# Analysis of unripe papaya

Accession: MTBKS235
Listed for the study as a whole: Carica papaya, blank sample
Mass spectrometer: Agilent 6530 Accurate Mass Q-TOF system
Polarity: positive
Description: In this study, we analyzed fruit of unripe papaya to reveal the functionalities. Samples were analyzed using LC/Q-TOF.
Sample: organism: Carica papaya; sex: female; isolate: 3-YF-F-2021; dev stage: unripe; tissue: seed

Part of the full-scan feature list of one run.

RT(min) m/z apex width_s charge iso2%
31.07 193.150 1.4e3 2 - -
31.08 228.194 1.8e3 18 - -
31.08 291.246 1.2e3 1 - -
31.11 193.152 1.3e3 3 - -
31.12 127.023 1.6e3 23 - -
31.14 455.328 1.3e3 2 - -
31.14 427.310 1.3e3 23 - -
31.15 473.249 1.8e3 4 - -
31.15 436.295 1.2e3 7 - -
31.15 466.334 3.0e3 6 1 -
31.15 457.273 2.7e3 6 1 -
31.15 317.195 1.7e3 5 - -
31.15 155.069 1.3e3 6 - -
31.16 230.244 1.3e3 2 - -
31.16 493.345 2.9e3 5 1 -
31.17 59.053 1.3e3 3 - -
31.17 207.166 1.2e3 3 - -
31.19 171.150 1.5e3 2 - -
31.20 235.167 2.8e3 6 1 -
31.20 257.187 1.6e3 8 - -
31.21 410.343 1.4e3 13 - -
31.21 199.167 1.2e3 25 - -
31.22 277.211 1.4e3 3 - -
31.23 151.034 1.7e3 20 - -
31.24 270.169 1.5e3 19 - -
31.25 449.325 1.2e3 6 - -
31.27 419.312 1.9e3 40 - -
31.27 366.316 1.3e3 4 - -
31.28 277.214 1.9e3 8 - -
31.29 240.130 1.3e3 31 - -
31.30 327.073 1.3e3 9 - -
31.30 168.049 1.1e3 29 - -
31.35 172.097 1.7e3 8 - -
31.35 294.204 1.1e3 5 - -
31.38 247.222 1.2e3 4 - -
31.39 440.353 1.2e3 18 - -
31.40 396.328 1.4e3 31 - -
31.41 117.091 1.2e3 21 - -
31.42 130.048 1.2e3 3 - -
31.42 270.172 1.3e3 1 - -
